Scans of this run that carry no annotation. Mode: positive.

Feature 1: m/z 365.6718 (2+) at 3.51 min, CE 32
major, 15-100%: [60.0447	70.0650	72.0809	84.0445	84.0808	88.0395	102.0551	110.0712	129.1025	129.1372	147.0763	209.0930	240.1345	373.1693]

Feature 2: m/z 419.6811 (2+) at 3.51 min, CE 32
major, 15-100%: [84.0445	84.0809	102.0549	110.0718	129.1024	419.6797]
minor, 0-15%: [88.0393	130.0494	147.0763	169.0579	188.0549	240.1339	320.0960	816.3705]

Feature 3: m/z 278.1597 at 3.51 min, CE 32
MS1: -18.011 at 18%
major, 15-100%: [70.0654	84.0445	86.0969	112.0881	140.1072	186.1122	196.1331	198.1126	214.1439	234.0688	242.1391	260.1494]
minor, 0-15%: [84.0809	110.0728]

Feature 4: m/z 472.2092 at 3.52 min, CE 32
major, 15-100%: [95.5072	96.3169	110.0717	293.4436	302.8037]

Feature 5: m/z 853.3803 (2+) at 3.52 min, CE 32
major, 15-100%: [853.3723]
minor, 0-15%: [129.1022	492.7340	598.9920	645.8054	844.9070]

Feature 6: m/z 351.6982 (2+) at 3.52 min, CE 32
major, 15-100%: [84.0445	295.1566	351.6983]
minor, 0-15%: [70.0654	86.0966	102.0553	112.0867	222.6560	286.1531	286.6469	287.1804	295.6572	342.6889	343.1891]

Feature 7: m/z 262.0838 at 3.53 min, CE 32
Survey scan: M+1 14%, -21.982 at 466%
major, 15-100%: [218.0941	262.0834]

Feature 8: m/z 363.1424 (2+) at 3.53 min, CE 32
major, 15-100%: [72.0809	84.0444	84.0810	85.0759	129.1021	156.1495	292.1656	332.1208	340.6322	354.6291	363.1418]
minor, 0-15%: [331.6265	345.6216	355.1332]

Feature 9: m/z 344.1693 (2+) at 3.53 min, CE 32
major, 15-100%: [60.0445	72.0813	84.0445	84.0807	102.0550	129.1027	130.0501	147.0763	165.0552	240.1368	280.1167	308.1132	326.1233	355.1651]

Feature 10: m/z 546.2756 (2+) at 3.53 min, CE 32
major, 15-100%: [537.7628	546.2764]
minor, 0-15%: [84.0445	86.0966	102.0551	110.0716	129.0662	147.0766	175.0721	271.1642	423.7076	489.2543	501.7701	538.2632]

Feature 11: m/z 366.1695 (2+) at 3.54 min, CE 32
major, 15-100%: [84.0445	86.0966	87.0554	88.0394	101.0713	102.0551	130.0501	147.0766	183.1131	200.1395	228.1343	243.1084]
minor, 0-15%: [211.1076	226.0830]

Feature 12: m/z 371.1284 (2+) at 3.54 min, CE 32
major, 15-100%: [60.0447	84.0444	84.0809	86.0964	102.0551	106.0501	110.0714	120.0808	129.1025	155.0929	238.9739	266.1234	319.6161	320.1104]

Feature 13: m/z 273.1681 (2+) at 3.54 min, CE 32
major, 15-100%: [72.0808	84.0444	84.0807	86.0965	129.1023	130.0865	185.1653	202.9111	204.1350	210.1135	230.9077	258.8986	315.1682	432.2490]

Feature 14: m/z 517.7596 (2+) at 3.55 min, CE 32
major, 15-100%: [84.0445	84.0809	110.0716	130.0500	147.0766]
minor, 0-15%: [72.0809	101.0711	102.0554	129.0673	129.1021	136.0761	218.1142	362.1677	888.4402]

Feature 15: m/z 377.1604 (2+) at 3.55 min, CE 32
major, 15-100%: [84.0444	86.0967	87.0555	88.0393	147.0772	155.1188	183.1130	200.1398	211.1069	308.1296	360.1374	398.1316	526.1871	649.2592]

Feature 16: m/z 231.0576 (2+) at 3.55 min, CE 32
major, 15-100%: [57.0339	73.0285	75.0442	84.0812	85.0285	112.9915	113.0346	136.9045	168.9927	170.9149	187.0039	188.9243	241.0141	243.0275]

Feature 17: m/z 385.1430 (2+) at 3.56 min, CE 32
major, 15-100%: [84.0447	101.0710	110.0712	232.0830	240.5969	252.9917	267.6026	276.1159	276.6144	312.1089	312.6108	321.1146	362.6338	376.6265]

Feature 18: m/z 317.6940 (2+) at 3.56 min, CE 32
major, 15-100%: [84.0809	86.0966	110.0709	116.0706	117.0740	187.1088	188.1105	202.0896	255.1772	264.1828	264.6846	295.7001	296.2023	350.2320]

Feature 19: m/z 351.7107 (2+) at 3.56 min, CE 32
major, 15-100%: [72.0809	84.0809	86.0965	129.1024	185.1650	186.1243	213.1599	490.2625]
minor, 0-15%: [84.0445	234.1084	257.1612	295.1569	344.1937	491.2666]

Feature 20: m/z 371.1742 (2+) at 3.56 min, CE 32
major, 15-100%: [60.0446	84.0445	84.0809	106.0500	110.0715	120.0810	129.1023	130.0662	353.1656]
minor, 0-15%: [86.0966	88.0392	362.1743	364.4827	364.8188]

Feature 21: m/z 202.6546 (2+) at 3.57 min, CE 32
major, 15-100%: [112.1122	129.1387	146.0967	192.1020]
minor, 0-15%: [58.0654	84.0809	85.0761	120.0810	156.1385	185.0063	189.0009	193.1057	194.1432	347.2463]

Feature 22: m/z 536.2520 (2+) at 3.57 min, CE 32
major, 15-100%: [110.0715	421.7170	527.7413	536.2527]
minor, 0-15%: [253.0930	357.6678	422.2195	462.2459	472.2055	527.2443	528.2365	577.2698	590.3434	705.3674]

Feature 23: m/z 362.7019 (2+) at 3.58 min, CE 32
major, 15-100%: [72.0807	84.0806	86.0965	106.0504	110.0716	120.0810	129.1017	185.1650	213.1608	362.7010	512.2462	611.3022]
minor, 0-15%: [384.1826	513.2554]

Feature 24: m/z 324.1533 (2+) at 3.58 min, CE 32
major, 15-100%: [70.0657	72.0809	84.0448	88.0397	102.0555	127.0875	187.1085	264.5887	433.2051]
minor, 0-15%: [110.0718	112.0879	142.0872	415.1937	434.2088]

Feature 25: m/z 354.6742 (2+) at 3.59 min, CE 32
major, 15-100%: [70.0650	72.0807	74.0599	84.0440	84.0808	110.0713	129.1028	136.0759	165.0543	173.0578	173.0911	182.0820	256.1107	290.1112]

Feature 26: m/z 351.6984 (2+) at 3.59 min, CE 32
major, 15-100%: [72.0809	84.0444	86.0965	129.1024	185.1650	295.1567	351.6983	490.2604]
minor, 0-15%: [110.0717	213.1602	286.1506	295.6576	334.1497	342.6902]

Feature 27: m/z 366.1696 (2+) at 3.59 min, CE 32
major, 15-100%: [70.0655	84.0442	84.0813	86.0967	87.0555	88.0397	110.0716	130.0496	138.0558	147.0772	156.0775	200.1435	228.1327	348.1768]

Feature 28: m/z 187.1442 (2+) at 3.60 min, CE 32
major, 15-100%: [84.0810	86.0965	101.0710	116.0707	129.1028	130.0862	142.1228	147.1131	172.9923	187.1441]
minor, 0-15%: [69.0702	74.0601	143.1177	260.1967]

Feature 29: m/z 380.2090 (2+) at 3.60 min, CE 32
major, 15-100%: [323.6671	380.2099]
minor, 0-15%: [70.0653	84.0446	86.0964	102.0551	110.0710	141.0659	159.0766	166.1149	222.6553	230.6350	287.1776	324.1689]

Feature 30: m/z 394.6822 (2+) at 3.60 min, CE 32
major, 15-100%: [60.0447	74.0602	84.0445	102.0552	110.0719	129.0662	147.0768	175.0722	494.7477	503.2624	503.7627	546.7772]
minor, 0-15%: [385.6804	538.2689]

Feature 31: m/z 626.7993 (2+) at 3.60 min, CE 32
major, 15-100%: [626.8001]
minor, 0-15%: [112.0875	136.0758	147.0771	175.1199	432.2197	536.7549	553.7608	554.2681	562.7708	563.2736	617.7953	618.2878	618.7892]

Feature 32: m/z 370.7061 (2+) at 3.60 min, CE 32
major, 15-100%: [84.0806	86.0964	106.0502	110.0713	120.0806	129.1027	370.7036]
minor, 0-15%: [70.0657	87.0558	155.0934	194.1185	249.0978	266.1241	353.1777]

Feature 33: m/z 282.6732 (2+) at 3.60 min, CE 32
major, 15-100%: [84.0449	84.0815	120.0813	136.0616	260.8035	264.1230	265.1223	268.9801	282.6729	285.0101	300.0621	301.0586]
minor, 0-15%: [237.1230	251.1581]

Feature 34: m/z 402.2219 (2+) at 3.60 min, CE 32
major, 15-100%: [74.0601	287.1772	345.6799	402.2219]
minor, 0-15%: [70.0652	84.0444	102.0550	112.0873	166.1137	175.1192	203.1026	222.6559	230.6349	346.1809]

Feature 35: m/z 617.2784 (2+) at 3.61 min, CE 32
major, 15-100%: [110.0714	129.1024	152.0579	402.2234	548.2482	557.2562	575.2557	581.2537	590.2672	590.7622	599.2610	608.2679	608.7697	617.2808]

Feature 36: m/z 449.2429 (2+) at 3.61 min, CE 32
major, 15-100%: [84.0809	110.0714	129.1024	130.0501	147.0763	166.0613	209.1396	216.1347	220.1081	237.1346	399.7084	431.7248	449.2428	661.3537]

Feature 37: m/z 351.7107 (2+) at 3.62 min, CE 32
major, 15-100%: [70.0653	84.0444	86.0964	102.0551	166.1138	222.6561	286.1512	286.6452	287.1795	295.1562	295.6572	313.1691	342.6924	343.1875]

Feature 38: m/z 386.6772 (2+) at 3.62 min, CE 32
major, 15-100%: [72.0807	84.0807	88.0395	110.0713	129.1022	130.0661	139.0505	209.0555	227.0651	240.1342	337.1523	352.1623	375.4992	381.1703]

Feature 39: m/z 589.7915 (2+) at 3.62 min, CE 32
major, 15-100%: [581.2786	589.7925]
minor, 0-15%: [102.0552	112.0875	129.0660	147.0761	157.0611	175.0717	187.1441	244.0938	532.7683	545.2878	581.7785	775.8451]

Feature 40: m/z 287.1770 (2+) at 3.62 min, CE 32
major, 15-100%: [230.6349	287.1770]
minor, 0-15%: [70.0653	84.0444	86.0964	112.0869	166.1138	175.1189	221.6299	222.6573	231.1364	248.6472	278.1719	278.6660]

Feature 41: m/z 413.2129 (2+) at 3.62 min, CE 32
major, 15-100%: [347.6661	413.2125]
minor, 0-15%: [70.0653	84.0807	110.0716	115.0864	326.6558	348.1650	356.6704	391.1943	404.2114	404.6278	404.7133	630.3178]

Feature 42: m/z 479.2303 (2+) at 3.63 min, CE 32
major, 15-100%: [84.0445	84.0809	87.0554	110.0715	129.1022	130.0496	136.0745	147.0766	225.0979	253.0930	421.7171	470.7300	479.2303	558.2919]

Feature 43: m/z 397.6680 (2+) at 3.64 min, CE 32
major, 15-100%: [70.0652	72.0806	84.0442	84.0805	110.0717	129.1025	136.0766	397.6678]
minor, 0-15%: [101.0707	130.0499	147.0762	227.0640	240.1372	355.1636]

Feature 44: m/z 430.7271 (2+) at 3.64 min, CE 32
major, 15-100%: [72.0808	84.0445	101.0710	129.1024	130.0502	147.0766	157.0972]
minor, 0-15%: [60.0448	84.0810	234.1089	239.1496	240.1337	352.6808	704.3643]

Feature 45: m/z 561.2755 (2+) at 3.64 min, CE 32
major, 15-100%: [84.0446	129.1022	130.0501	147.0766]
minor, 0-15%: [84.0809	101.0710	201.0874	216.1349	218.1139	275.1339	362.1665	561.2734	760.3825	975.4783]

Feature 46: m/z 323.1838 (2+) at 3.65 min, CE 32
major, 15-100%: [95.0604	110.0715	269.1808	278.1864	278.6861	301.1888	301.6902]
minor, 0-15%: [84.0447	156.0769	260.1746	269.6809	292.1827	308.8967	446.3004]

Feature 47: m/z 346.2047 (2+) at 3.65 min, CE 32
major, 15-100%: [84.0809	286.1785	317.6941	318.1954	346.2047	350.2322	479.3117]
minor, 0-15%: [110.0715	130.0864	263.1749	272.1818	286.6797	295.1843	337.2009]

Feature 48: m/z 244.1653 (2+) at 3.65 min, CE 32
major, 15-100%: [72.0801	84.0436	86.0964	129.1020	132.1002	133.1035	147.1110	170.0939	185.1633	198.0890	198.1290	204.1316	226.0681	275.1680]

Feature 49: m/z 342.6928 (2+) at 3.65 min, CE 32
major, 15-100%: [84.0444	286.1508	286.6470	342.6929]
minor, 0-15%: [70.0653	86.0965	110.0710	112.0869	120.0806	166.1134	222.6558	290.1655	313.1702	313.6678]

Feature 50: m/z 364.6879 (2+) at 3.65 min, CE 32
major, 15-100%: [110.0720	255.0427	273.0551	308.1458	347.0356	364.6874]
minor, 0-15%: [70.0651	84.0443	84.0806	86.0961	216.9903	243.0417	316.0184	317.0236]

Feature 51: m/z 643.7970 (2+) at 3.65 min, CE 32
major, 15-100%: [110.0714	209.1401	237.1347]
minor, 0-15%: [129.1020	136.0752	138.0661	164.1179	253.0919	637.6282	637.9554	638.8047	846.3724	846.8746	847.3604]

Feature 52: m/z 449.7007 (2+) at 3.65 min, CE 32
major, 15-100%: [129.1022	441.1886	449.7007]
minor, 0-15%: [72.0810	84.0444	84.0809	101.0707	110.0713	312.1076	385.6683	427.1868	432.1721	440.6900	441.6902]

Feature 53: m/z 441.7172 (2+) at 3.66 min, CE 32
major, 15-100%: [70.0652	72.0809	84.0446	84.0809	86.0962	101.0712	110.0716	129.1024	187.1442	200.1395	441.7167	516.8947]
minor, 0-15%: [157.0965	355.1594]

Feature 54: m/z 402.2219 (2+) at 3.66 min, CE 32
major, 15-100%: [345.6802	402.2219]
minor, 0-15%: [70.0649	74.0598	84.0441	112.0864	175.1184	203.1014	222.6560	230.6349	287.1778	323.6689	346.1787	380.2115]

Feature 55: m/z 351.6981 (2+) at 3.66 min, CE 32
major, 15-100%: [84.0445	295.1561	351.6981]
minor, 0-15%: [70.0650	86.0965	102.0548	222.6561	286.1505	286.6416	287.1783	295.6580	313.1673	342.6935	343.1872]

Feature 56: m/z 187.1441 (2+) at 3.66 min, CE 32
major, 15-100%: [80.9450	86.0963	101.0710	116.9662	142.1228	144.9975	154.9828	159.9844	172.9921	187.1458]
minor, 0-15%: [74.0602	116.0709	127.0580	130.9824]

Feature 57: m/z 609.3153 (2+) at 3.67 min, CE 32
major, 15-100%: [172.0720	609.3158]
minor, 0-15%: [101.0711	129.1022	144.0770	240.1341	271.1396	477.2393	576.3162	600.8042	601.2968	691.3362	819.4276	947.5027]

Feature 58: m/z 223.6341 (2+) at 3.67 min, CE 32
major, 15-100%: [129.1022	156.0770	207.0323	208.0328	209.0115	226.0434	227.0215]
minor, 0-15%: [56.0497	84.0444	84.0810	110.0714	206.1065	228.0215	240.1340]

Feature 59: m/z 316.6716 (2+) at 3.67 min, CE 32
major, 15-100%: [56.0497	72.0808	74.0602	84.0446	84.0808	110.0716	116.0707	171.0753	187.1095	203.0485	217.0832	285.1677	416.2599	531.2922]

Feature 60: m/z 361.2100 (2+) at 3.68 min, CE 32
major, 15-100%: [84.0810	110.0716	140.0680	264.1838	272.1805	286.1788	286.6812	317.6932	339.2228	352.2087	361.2099]
minor, 0-15%: [133.0617	255.1779	350.2318]

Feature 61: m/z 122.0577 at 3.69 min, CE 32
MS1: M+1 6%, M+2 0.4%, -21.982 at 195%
major, 15-100%: [95.0494	122.0588]
minor, 0-15%: [72.9273	79.0545]

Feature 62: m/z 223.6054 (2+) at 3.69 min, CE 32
major, 15-100%: [207.0324	208.0330	209.0121	226.0434	227.0217]
minor, 0-15%: [56.0498	84.0446	84.0805	110.0709	129.1024	156.0766	206.1025	210.0133	228.0213]

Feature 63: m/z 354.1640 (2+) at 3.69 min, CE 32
major, 15-100%: [60.0447	72.0810	76.0394	84.0444	129.0660	145.0613	163.0715	240.0980	392.1584]
minor, 0-15%: [102.0552	212.1022	258.1059	410.1664	433.2059]

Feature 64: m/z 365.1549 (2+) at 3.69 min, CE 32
major, 15-100%: [60.0447	72.0810	76.0394	84.0445	102.0551	129.0661	163.0715	185.0541	212.1018	240.0980	284.1188	341.1453	371.1539	472.2014]

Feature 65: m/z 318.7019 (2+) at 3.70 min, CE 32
major, 15-100%: [85.0286	86.0965	110.0716	156.0773	256.1863	265.1913	296.7069	297.2093	352.2482]
minor, 0-15%: [84.0807	256.6867	265.6919	301.1286	507.3175]

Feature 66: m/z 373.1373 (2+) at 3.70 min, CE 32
major, 15-100%: [84.0445	313.6094	335.6224	342.1182	364.1316	364.6289]
minor, 0-15%: [72.0809	110.0715	304.6028	327.1127	336.1172	342.6131	355.1238	355.6208]

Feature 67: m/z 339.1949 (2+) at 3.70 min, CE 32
major, 15-100%: [72.0809	84.0804	106.0501	110.0710	120.0806	207.1134	235.1069]
minor, 0-15%: [86.0964	87.0551	116.0707	129.1020	162.0919	200.0376	310.7126]

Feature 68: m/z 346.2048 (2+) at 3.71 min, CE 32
major, 15-100%: [84.0808	110.0715	264.1833	272.1809	286.1778	286.6801	294.6920	346.2048	350.2328]
minor, 0-15%: [130.0861	255.1778	263.1787	332.2208	337.1992]

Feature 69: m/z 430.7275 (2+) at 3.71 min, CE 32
major, 15-100%: [70.0651	72.0811	84.0445	84.0809	101.0710	110.0715	129.1025	130.0501	136.0765	147.0773	157.0986	182.0828	250.0897]
minor, 0-15%: [60.0449]

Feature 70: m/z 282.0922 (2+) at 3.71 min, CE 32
major, 15-100%: [84.0448	84.0810	107.0493	120.0811	136.0758	162.5528	186.0928	238.5771	264.1219	267.0866	267.5878	300.0625]
minor, 0-15%: [144.0802	258.5739]

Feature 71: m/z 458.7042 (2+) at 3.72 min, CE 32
major, 15-100%: [72.0810	84.0446	84.0809	101.0715	102.0550	110.0720	129.1022	185.0920	213.0872	229.0817	239.1500	240.1357	262.1385	384.1505]

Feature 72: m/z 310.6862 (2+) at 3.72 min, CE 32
major, 15-100%: [91.0543	120.0809	166.0862	174.0916	192.1016	208.0970	220.0965	232.0966	246.1126	264.1230	265.1264	292.1175]
minor, 0-15%: [136.0758	147.0765]

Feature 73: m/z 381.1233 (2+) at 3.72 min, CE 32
major, 15-100%: [56.0497	72.0808	74.0601	84.0445	110.0715	136.0748]
minor, 0-15%: [84.0813	101.0709	129.1034	301.1299	409.9411	410.1942	450.7092	450.9572]

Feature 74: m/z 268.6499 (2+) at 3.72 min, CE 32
major, 15-100%: [56.0498	74.0602	84.0445	86.0965	120.0812	121.0851	132.1025	173.5848	222.1135	286.1535	287.1795	295.1572	351.6981	352.2019]

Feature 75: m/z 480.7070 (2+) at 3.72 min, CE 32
major, 15-100%: [84.0440	84.0809	101.0701	102.0550	110.0717	129.1023	136.0754	147.0767	450.1988]
minor, 0-15%: [72.0804	86.0963	88.0394	130.0501	458.7079]

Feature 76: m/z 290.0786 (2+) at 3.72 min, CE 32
major, 15-100%: [70.0651	85.0282	86.0963	129.0549	136.0761	156.1029	165.0547	182.0812	202.1074	213.0757	218.8696	231.0856	244.1184	304.1609]

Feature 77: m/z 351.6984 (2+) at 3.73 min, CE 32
major, 15-100%: [84.0445	110.0715	136.0760	295.1562	330.1599	351.6983]
minor, 0-15%: [84.0807	86.0965	102.0551	286.1499	286.6428	287.1782	295.6576	343.1861]

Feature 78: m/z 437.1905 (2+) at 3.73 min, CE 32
major, 15-100%: [84.0445	110.0715	136.0759	195.0854	437.1907]
minor, 0-15%: [84.0810	102.0553	129.1021	167.0921	276.1552	317.1544	372.6685	428.1831	470.2377]

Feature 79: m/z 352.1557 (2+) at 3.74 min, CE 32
major, 15-100%: [70.0651	84.0445	86.0965	102.0550	110.0715	136.0752	222.6579	286.1526	287.1795	295.1565	295.6577	330.1599	342.6949	343.1896]

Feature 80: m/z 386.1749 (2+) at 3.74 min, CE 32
major, 15-100%: [72.0809	110.0715	386.1721]
minor, 0-15%: [83.0610	84.0439	84.0810	129.1023	239.1130	256.1226	270.1231	340.1445	377.1687	402.1701	539.2325]

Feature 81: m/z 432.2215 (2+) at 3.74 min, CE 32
major, 15-100%: [70.0653	84.0446	84.0807	86.0967	101.0712	110.0715	129.1020	187.1443	504.2451	504.5811	504.9065]
minor, 0-15%: [215.1402	372.7033	498.5697]

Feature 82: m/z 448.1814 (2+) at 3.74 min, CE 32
major, 15-100%: [72.0808	84.0444	110.0714	136.0752	159.0765	564.5870]
minor, 0-15%: [88.0393	141.0660	165.0543	182.0813	187.0724	253.0931	558.9124	564.9133]

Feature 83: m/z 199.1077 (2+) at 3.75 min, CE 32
major, 15-100%: [74.0963	121.0760	135.0921	163.0868	168.5471	168.9719	181.0968	184.9692	199.1080]
minor, 0-15%: [100.0753	152.5524	152.9693	183.5517	247.1208]

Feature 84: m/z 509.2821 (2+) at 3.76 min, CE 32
major, 15-100%: [84.0809	129.1024	186.1240	240.1344	500.2781	509.2834]
minor, 0-15%: [147.0765	234.1083	371.2281	419.2244	500.7792	548.2688	647.3365	760.4185]

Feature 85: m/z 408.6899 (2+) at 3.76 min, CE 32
major, 15-100%: [72.0810	84.0445	84.0809	102.0553	114.0547	128.0712	129.1023	240.1343	243.0978	262.1402	271.0929	328.1140	363.1668	408.6926]

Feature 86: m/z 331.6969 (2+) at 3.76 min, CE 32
major, 15-100%: [110.0714	114.1028	156.0770	286.6994	309.7021	310.2034]
minor, 0-15%: [72.0810	84.0448	183.1145	223.1640	248.1710	257.1755	313.1458	463.3283]

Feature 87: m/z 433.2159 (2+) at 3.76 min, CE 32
major, 15-100%: [70.0653	72.0809	75.0442	84.0446	84.0809	86.0965	110.0714	126.0552	129.1024	130.0497	138.0547	147.0770	201.1238	203.1030]

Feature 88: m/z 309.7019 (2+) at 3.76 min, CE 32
major, 15-100%: [120.0809	127.0391	132.0811	166.0864	178.0863	246.1127	264.1232	292.1178]
minor, 0-15%: [91.0544	97.0286	136.0760	143.0582	147.0764	244.0975]

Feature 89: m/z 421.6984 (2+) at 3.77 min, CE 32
major, 15-100%: [60.0447	74.0601	84.0445	84.0808	102.0550	106.0500	120.0809	129.1023	140.0707	168.0655	185.0921	203.1028	231.0980	612.2990]

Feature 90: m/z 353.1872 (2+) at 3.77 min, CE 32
major, 15-100%: [84.0808	88.0393	130.0657	132.0809	143.0452	159.0917	274.1184	276.1669	295.6739	353.1877	404.2614]
minor, 0-15%: [170.0595	287.1606	344.6761]

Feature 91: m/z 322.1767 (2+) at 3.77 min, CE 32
major, 15-100%: [95.0603	110.0715	120.0811	203.0665	207.1128	235.1082	268.1745	277.1790	277.6808	300.1818	300.6846]
minor, 0-15%: [84.0447	268.6730	291.1750]

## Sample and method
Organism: Homo sapiens
Acquired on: Thermo Q Exactive HF-X Orbitrap
Preparation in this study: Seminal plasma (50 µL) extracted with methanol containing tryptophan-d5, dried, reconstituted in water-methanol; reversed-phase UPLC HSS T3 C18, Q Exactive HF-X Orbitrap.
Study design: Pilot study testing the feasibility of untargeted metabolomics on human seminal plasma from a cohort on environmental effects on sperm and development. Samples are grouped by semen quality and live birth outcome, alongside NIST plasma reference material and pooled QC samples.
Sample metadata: birth outcome: Not-live birth; clinical group: low semen quality; material: seminal plasma
Dataset: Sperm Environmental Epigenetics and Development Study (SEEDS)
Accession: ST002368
